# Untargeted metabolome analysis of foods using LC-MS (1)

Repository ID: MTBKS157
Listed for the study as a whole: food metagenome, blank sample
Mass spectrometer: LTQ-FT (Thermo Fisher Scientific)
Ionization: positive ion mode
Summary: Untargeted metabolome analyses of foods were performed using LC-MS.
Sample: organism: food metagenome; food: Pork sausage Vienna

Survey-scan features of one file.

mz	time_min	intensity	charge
609.296	91.05	3.3e4	-
1215.569	91.05	2.4e4	1
629.342	91.08	3.9e4	-
642.354	91.08	3.1e4	1
327.271	91.11	1.6e4	-
619.278	91.14	3.3e4	-
1054.702	91.17	3.0e4	-
1034.588	91.20	6.5e4	1
598.284	91.24	3.8e4	1
1224.630	91.27	2.2e4	1
620.281	91.27	1.5e4	-
482.411	91.30	2.2e4	1
624.315	91.30	1.7e4	-
728.366	91.30	1.6e4	1
1306.646	91.33	2.0e4	1
1205.587	91.33	1.7e4	1
1217.596	91.33	1.5e4	1
938.496	91.36	3.8e4	1
286.144	91.39	1.6e4	-
343.210	91.42	3.8e4	-
520.340	91.42	3.3e4	-
484.427	91.42	1.6e4	-
609.296	91.50	6.2e4	-
603.293	91.50	1.5e4	1
570.356	91.53	4.3e4	-
621.303	91.53	3.4e4	-
722.355	91.53	1.9e4	1
327.271	91.53	1.5e4	-
273.242	91.59	2.5e4	-
286.144	91.62	1.7e4	1
736.370	91.65	3.2e4	1
299.258	91.65	1.7e4	-
273.242	91.71	4.6e4	1
312.159	91.71	3.7e4	-
255.232	91.71	2.3e4	1
585.296	91.81	3.4e4	1
1219.602	91.81	2.5e4	1
344.213	91.81	1.6e4	-
577.399	91.83	2.1e4	-
627.342	91.86	1.4e4	-
312.159	91.89	5.0e4	2
236.200	91.89	4.9e4	-
1037.606	91.89	2.1e4	1
686.352	91.89	1.5e4	-
736.372	91.89	1.5e4	-
938.496	91.95	6.9e4	1
964.512	91.95	3.0e4	1
1036.603	91.97	3.2e4	-
690.540	91.97	1.6e4	-
613.817	91.97	1.5e4	-
344.213	92.00	5.6e4	-
342.193	92.00	2.4e4	-
373.248	92.00	2.0e4	-
627.343	92.00	1.5e4	-
1169.586	92.00	1.5e4	1
443.290	92.00	1.4e4	-
705.384	92.03	4.0e4	-
518.461	92.03	2.2e4	-
483.070	92.03	1.8e4	-
1343.875	92.03	1.7e4	-
481.776	92.03	1.7e4	-
845.073	92.03	1.5e4	-
1120.606	92.06	3.5e4	-
675.747	92.06	3.2e4	-
673.218	92.06	3.0e4	-
438.298	92.06	2.5e4	-
839.160	92.06	2.3e4	-
1125.867	92.06	2.2e4	-
520.712	92.06	1.6e4	-
615.789	92.06	1.6e4	-
364.188	92.06	1.5e4	-
674.480	92.06	1.5e4	-
781.513	92.09	3.5e4	1
506.324	92.09	3.1e4	-
443.290	92.09	2.1e4	-
684.366	92.09	1.8e4	1
237.203	92.09	1.7e4	-
441.317	92.12	7.5e4	-
705.388	92.12	4.7e4	1
714.448	92.12	3.4e4	1
610.299	92.12	2.5e4	-
1145.586	92.12	1.5e4	1
686.355	92.14	5.0e4	1
297.240	92.14	3.6e4	-
520.339	92.14	3.0e4	-
298.245	92.14	2.4e4	-
373.249	92.14	2.0e4	1
471.394	92.17	1.9e4	1
279.232	92.20	2.9e4	-
879.620	92.23	5.6e4	-
482.420	92.23	2.3e4	-
279.232	92.28	3.0e4	-
470.420	92.28	1.5e4	1
880.624	92.31	2.4e4	-
599.302	92.43	1.9e4	-
327.271	92.57	1.9e4	1
286.144	92.57	1.6e4	-
346.237	92.57	1.5e4	-
1130.741	92.64	2.3e4	1
1062.618	92.67	3.5e4	1
654.354	92.70	4.2e4	1
623.294	92.70	2.5e4	-
464.313	92.73	2.1e4	-
327.271	92.76	1.9e4	-
356.214	92.79	1.8e4	1
978.527	92.81	2.5e4	1
952.511	92.81	1.6e4	1
521.253	92.87	3.7e4	1
716.351	92.87	2.2e4	1
715.348	92.90	5.4e4	1
469.281	92.90	2.9e4	1
737.330	92.93	1.5e4	1
735.314	92.93	1.4e4	1
327.271	92.99	2.0e4	-
571.280	93.09	3.9e4	1
583.280	93.09	3.0e4	1
297.242	93.15	3.3e4	1
434.207	93.15	2.1e4	1
546.355	93.21	4.8e4	1
468.309	93.30	2.6e4	-
628.337	93.30	2.6e4	1
512.206	93.34	1.5e4	-
466.320	93.40	4.1e4	-
728.364	93.40	1.9e4	1
286.144	93.43	1.5e4	-
512.207	93.43	1.5e4	1
628.339	93.46	3.0e4	-
619.278	93.46	2.9e4	1
1060.604	93.49	4.1e4	1
520.340	93.56	1.8e4	-
535.838	93.59	2.7e4	-
609.296	93.74	2.6e4	1
297.242	93.74	1.7e4	-
799.569	93.77	1.6e4	-
1390.929	93.80	5.1e4	1
470.421	93.83	2.1e4	1
707.406	93.83	1.7e4	1
1086.619	94.09	4.5e4	1
520.340	94.11	1.6e4	-
411.322	94.11	1.6e4	1
599.312	94.17	4.9e4	1
327.271	94.20	2.1e4	-
466.321	94.20	1.6e4	-
654.354	94.27	4.7e4	1
299.258	94.27	2.0e4	1
521.253	94.33	2.6e4	1
346.228	94.33	2.0e4	-
609.296	94.33	1.9e4	-
715.348	94.33	1.4e4	1
625.179	94.36	3.5e4	1
301.272	94.39	2.2e4	-
645.294	94.39	2.1e4	-
457.281	94.42	7.5e4	-
710.355	94.42	5.2e4	-
345.214	94.42	1.7e4	-
299.258	94.45	3.1e4	1
629.358	94.48	1.5e4	-
845.074	94.51	1.8e4	-
345.229	94.51	1.7e4	-
807.530	94.51	1.6e4	1
840.139	94.51	1.5e4	-
710.356	94.54	6.5e4	-
843.093	94.54	6.4e4	-
283.263	94.54	6.0e4	-
677.020	94.54	4.6e4	-
562.070	94.54	4.5e4	-
516.970	94.54	3.8e4	-
847.065	94.54	3.7e4	-
563.833	94.54	3.0e4	-
846.069	94.54	2.9e4	-
518.461	94.54	2.7e4	-
483.721	94.54	2.4e4	-
560.755	94.54	2.0e4	-
483.071	94.54	2.0e4	-
482.100	94.54	1.8e4	-
519.585	94.54	1.8e4	2
960.953	94.54	1.7e4	-
445.306	94.54	1.7e4	-
481.776	94.54	1.7e4	-
962.240	94.57	5.9e4	-
375.264	94.57	5.5e4	-
967.417	94.57	5.2e4	-
614.738	94.57	5.2e4	-
519.210	94.57	4.7e4	1
959.671	94.57	4.4e4	-
1124.108	94.57	4.3e4	-
1193.587	94.57	4.0e4	1
458.284	94.57	3.7e4	-
839.158	94.57	2.8e4	-
481.132	94.57	2.8e4	-
966.117	94.57	2.2e4	-
1060.604	94.57	2.2e4	1
562.510	94.57	1.6e4	-
450.504	94.57	1.6e4	-
1129.403	94.57	1.6e4	-
964.821	94.59	6.0e4	-
562.950	94.59	5.5e4	-
599.303	94.59	4.8e4	1
1215.569	94.59	4.6e4	1
619.278	94.59	4.5e4	-
